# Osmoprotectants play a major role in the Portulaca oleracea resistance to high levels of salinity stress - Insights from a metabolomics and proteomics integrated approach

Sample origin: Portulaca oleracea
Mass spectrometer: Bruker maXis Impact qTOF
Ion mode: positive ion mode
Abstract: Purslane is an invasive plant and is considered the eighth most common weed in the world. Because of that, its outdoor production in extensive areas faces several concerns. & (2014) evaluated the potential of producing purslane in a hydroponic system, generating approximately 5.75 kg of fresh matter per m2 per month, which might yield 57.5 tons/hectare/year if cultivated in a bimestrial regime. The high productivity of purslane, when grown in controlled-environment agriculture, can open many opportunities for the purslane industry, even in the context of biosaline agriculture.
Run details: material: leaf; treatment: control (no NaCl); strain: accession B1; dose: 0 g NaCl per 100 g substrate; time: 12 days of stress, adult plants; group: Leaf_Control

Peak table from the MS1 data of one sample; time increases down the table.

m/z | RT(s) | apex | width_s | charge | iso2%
399.2 | 4 | 2.2e3 | 3 | - | -
577.5 | 4 | 2.1e3 | 2 | - | -
563.5 | 4 | 2.0e3 | 2 | - | -
764.2 | 4 | 2.0e3 | 2 | - | -
625.4 | 4 | 1.5e3 | 1 | - | -
908.2 | 4 | 1.4e3 | 3 | - | -
591.5 | 5 | 3.0e3 | 2 | - | -
537.3 | 5 | 2.6e3 | 2 | - | -
493.3 | 5 | 2.5e3 | 2 | - | -
531.4 | 5 | 2.5e3 | 2 | - | -
829.7 | 5 | 2.5e3 | 1 | - | -
385.2 | 5 | 2.3e3 | 2 | - | -
763.2 | 5 | 2.2e3 | 2 | - | -
381.3 | 5 | 1.9e3 | 2 | - | -
815.7 | 5 | 1.9e3 | 1 | - | -
281.1 | 5 | 1.8e3 | 2 | - | -
641.1 | 5 | 1.7e3 | 2 | - | -
311.2 | 5 | 1.6e3 | 2 | - | -
291.2 | 5 | 1.4e3 | 2 | - | -
691.2 | 5 | 3.0e3 | 2 | - | -
581.4 | 5 | 2.6e3 | 2 | - | -
341.3 | 5 | 2.2e3 | 2 | - | -
305.2 | 5 | 2.1e3 | 2 | - | -
531.5 | 5 | 2.0e3 | 1 | - | -
181.1 | 5 | 1.8e3 | 2 | - | -
211.1 | 5 | 1.7e3 | 2 | - | -
309.2 | 5 | 1.7e3 | 2 | - | -
237.1 | 5 | 1.6e3 | 2 | - | -
297.2 | 5 | 1.5e3 | 3 | - | -
285.2 | 5 | 1.5e3 | 2 | - | -
283.2 | 5 | 1.3e3 | 1 | - | -
703.4 | 5 | 2.9e3 | 3 | - | -
349.2 | 5 | 1.5e3 | 2 | - | -
421.3 | 5 | 1.4e3 | 2 | - | -
223.1 | 5 | 1.4e3 | 2 | - | -
193.1 | 5 | 1.3e3 | 3 | - | -
861.5 | 6 | 2.9e3 | 3 | - | -
952.8 | 6 | 2.5e3 | 3 | - | -
173.1 | 6 | 2.5e3 | 3 | - | -
239.2 | 6 | 1.8e3 | 3 | - | -
